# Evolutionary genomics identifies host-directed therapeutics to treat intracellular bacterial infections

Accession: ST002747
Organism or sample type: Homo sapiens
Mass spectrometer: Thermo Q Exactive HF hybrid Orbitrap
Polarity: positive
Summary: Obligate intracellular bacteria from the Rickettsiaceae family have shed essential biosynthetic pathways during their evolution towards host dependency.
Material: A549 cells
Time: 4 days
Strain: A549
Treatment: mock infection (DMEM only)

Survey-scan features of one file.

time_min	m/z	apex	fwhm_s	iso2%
7.04	651.5763	1.3e6	5	-
7.04	626.5720	1.0e6	3	-
7.05	1212.0338	8.8e6	4	40
7.05	824.6161	4.2e6	5	17
7.05	1207.0785	4.0e6	4	32
7.05	683.5016	3.4e6	4	24
7.05	1262.0493	2.5e6	4	-
7.05	1122.7866	1.3e6	4	-
7.05	926.7317	1.1e6	8	-
7.05	577.5189	1.1e7	5	-
7.05	313.2734	1.0e7	6	-
7.05	341.3050	6.6e6	5	-
7.05	688.5875	5.9e6	6	26
7.05	645.5431	4.5e6	6	10
7.05	663.4539	4.1e6	23	-
7.05	595.5294	2.9e6	5	-
7.05	838.6737	2.7e6	8	-
7.05	696.6497	2.3e6	5	-
7.05	1182.7928	2.2e6	9	-
7.05	634.4892	2.1e6	5	-
7.05	627.5347	1.1e6	5	-
7.05	1165.0681	8.9e5	7	43
7.06	871.6889	2.7e6	8	-
7.06	848.6615	2.6e6	6	-
7.06	650.5720	2.4e6	6	-
7.06	891.6630	1.2e6	9	-
7.06	746.6658	1.2e6	4	-
7.06	646.6118	1.1e6	6	-
7.07	808.6634	6.0e6	6	-
7.07	1238.0491	4.9e6	5	44
7.07	1233.0933	1.5e6	4	50
7.07	632.5977	1.2e6	5	-
7.07	745.5946	1.2e6	13	-
7.07	664.6228	1.1e6	6	-
7.07	367.3207	8.4e5	6	-
7.07	748.5851	4.8e6	5	-
7.07	552.5716	4.5e6	5	9
7.07	676.5877	3.1e6	5	11
7.07	714.6034	1.8e6	6	19
7.07	1170.0222	1.7e6	3	-
7.07	636.5930	1.2e6	5	-
7.07	1288.0660	9.3e5	4	-
7.08	603.5344	7.2e6	6	-
7.08	553.5193	3.3e6	4	13
7.08	311.2578	2.7e6	6	-
7.08	596.5614	2.5e6	10	12
7.08	1197.0418	1.5e6	4	-
7.08	722.6661	1.2e6	6	-
7.08	570.5458	1.1e6	9	-
7.08	644.5604	1.1e6	3	-
7.09	579.5351	4.2e6	7	11
7.09	621.5445	2.1e6	6	-
7.09	561.5245	1.4e6	8	-
7.09	666.5655	1.3e6	4	-
7.09	535.5087	1.2e6	6	-
7.10	837.6822	4.3e6	6	-
7.10	301.7967	1.2e6	3	-
7.10	1513.9841	1.0e6	6	-
7.10	874.6706	8.2e5	4	-
7.10	659.5015	3.6e6	8	18
7.10	1264.0626	2.4e6	6	-
7.10	1196.0390	1.5e6	6	-
7.10	1496.9562	1.3e6	6	47
7.10	806.6059	1.2e6	6	-
7.11	601.5166	1.9e6	6	-
7.11	793.6737	1.7e6	6	-
7.11	1222.0530	1.0e6	6	-
7.12	300.1444	1.3e6	9	-
7.12	630.6187	1.2e6	5	-
7.12	725.3969	8.6e5	5	-
7.13	620.5978	7.7e6	6	13
7.13	832.6636	7.0e6	6	18
7.13	602.5874	2.2e6	6	-
7.13	776.6078	1.9e6	7	-
7.13	634.6134	1.7e6	5	-
7.13	301.7879	1.0e6	7	-
7.13	794.6779	9.0e5	4	-
7.15	792.6683	3.2e6	6	-
7.15	767.6583	8.4e5	5	-
7.15	594.5822	5.1e6	5	11
7.15	744.5904	2.3e6	14	-
7.16	775.6046	6.5e6	8	-
7.16	576.5716	2.1e6	5	-
7.16	642.5800	1.5e6	6	-
7.16	616.5645	1.0e6	5	-
7.17	806.6484	3.5e6	5	-
7.17	578.5873	3.0e6	5	-
7.17	766.6555	1.9e6	5	-
7.17	808.6213	1.8e6	8	-
7.17	604.6022	1.1e6	6	-
7.18	902.7000	8.3e5	5	-
7.19	876.6860	3.6e6	6	-
7.19	849.6844	2.8e6	5	-
7.19	1293.8771	1.6e6	5	26
7.20	824.6167	8.9e6	5	-
7.20	830.6628	5.1e6	9	-
7.20	1152.7983	3.2e6	6	-
7.20	842.7171	1.5e6	9	-
7.20	859.7304	1.1e6	5	-
7.20	672.5926	7.4e6	6	14
7.20	774.6382	4.7e6	6	-
7.20	677.5476	1.6e6	6	-
7.20	796.6207	9.4e5	7	-
7.21	846.6743	9.1e6	5	15
7.21	826.6306	4.4e6	11	-
7.21	655.5660	2.3e6	6	-
7.21	836.7010	1.0e6	5	-
7.21	365.3050	8.7e5	7	-
7.22	628.6031	8.7e6	6	12
7.22	823.6684	8.6e6	5	14
7.22	704.6668	3.0e6	5	15
7.22	1153.8013	2.2e6	6	-
7.22	670.6019	8.7e5	6	-
7.22	876.6458	8.4e5	6	-
7.22	733.7187	3.5e6	5	14
7.22	747.7338	2.6e6	5	16
7.23	646.5784	8.1e6	5	10
7.23	650.5725	4.1e6	5	-
7.23	629.5512	3.8e6	5	12
7.23	651.5325	2.1e6	5	11
7.23	698.6077	1.0e6	5	-
7.23	690.6510	8.8e5	5	-
7.24	668.5956	6.2e6	6	-
7.24	770.6058	1.5e6	12	-
7.24	655.5284	1.2e6	5	-
7.25	822.6356	2.2e6	6	-
7.25	538.5574	2.2e6	5	11
7.25	860.6391	2.0e6	7	12
7.25	650.6086	1.7e6	6	-
7.25	827.6333	1.3e6	15	-
7.25	632.5987	8.5e5	6	-
7.26	856.6792	8.0e6	7	11
7.26	848.6503	1.6e6	4	-
7.26	858.7138	1.5e6	6	-
7.27	784.6185	3.6e6	13	10
7.29	801.6560	7.8e6	3	-
7.29	920.7104	3.9e6	8	20
7.29	766.5806	9.1e5	39	-
7.30	834.7075	3.4e6	7	-
7.30	798.6353	2.3e6	5	-
7.30	851.6713	1.9e6	9	-
7.30	857.7183	1.0e6	5	-
7.30	836.6587	4.2e6	6	-
7.30	693.5446	1.5e6	5	-
7.32	688.5878	5.1e6	5	-
7.32	796.6658	3.4e6	6	17
7.32	882.6947	3.4e6	8	-
7.32	634.6133	1.1e6	5	-
7.33	782.6064	4.1e6	5	-
7.33	301.7926	9.7e5	6	-
7.33	1162.8188	9.5e5	5	32
7.33	670.5771	8.3e5	5	-
7.33	622.5777	9.3e5	6	-
7.34	860.7217	3.8e6	6	19
7.34	850.6676	3.2e6	10	-
7.34	808.6221	1.7e6	6	-
7.35	824.6494	9.0e6	6	-
7.35	1153.8307	1.5e6	5	26
7.35	473.3991	1.2e6	5	-
7.35	812.6966	1.1e6	6	-
7.35	666.5670	7.1e6	5	-
7.35	529.4619	5.3e6	5	9
7.36	853.6854	7.1e6	17	-
7.36	1136.8035	6.4e6	5	29
7.36	1158.7851	2.1e6	5	27
7.36	671.5223	1.3e6	5	-
7.36	886.7369	9.8e5	6	-
7.36	990.7447	9.5e5	5	-
7.37	668.5964	4.6e6	5	14
7.37	628.6030	4.2e6	5	17
7.37	878.7002	3.1e6	10	-
7.37	733.7184	2.5e6	5	-
7.37	704.6667	1.9e6	5	-
7.38	750.5590	5.8e6	38	-
7.38	747.7337	2.1e6	5	14
7.38	638.6552	1.6e6	26	-
7.38	651.6514	1.5e6	5	-
7.38	615.5806	1.1e6	5	-
7.38	341.3049	9.2e5	7	-
7.38	1074.7728	8.8e5	10	-
7.38	626.5722	8.3e5	14	-
7.38	694.7187	7.7e6	5	11
7.38	680.7030	7.7e6	6	11
7.38	666.6872	1.9e6	13	-
7.38	685.5170	1.7e6	5	15
7.38	624.6415	1.3e6	23	-
7.38	647.5631	9.9e5	5	-
7.39	669.5433	9.8e6	6	11
7.39	652.6724	1.4e6	36	16
7.40	748.6815	1.0e6	5	-
7.41	643.5277	2.8e6	5	-
7.41	666.5951	2.2e6	6	-
7.41	844.6527	1.4e6	4	-
7.42	690.6032	5.3e6	6	-
7.42	695.5588	2.0e6	6	15
7.43	666.6380	1.9e6	6	-
7.44	944.7104	1.3e6	7	-
7.44	650.6061	9.1e5	7	-
7.44	780.5900	1.5e6	4	-
7.45	677.5480	4.1e6	4	14
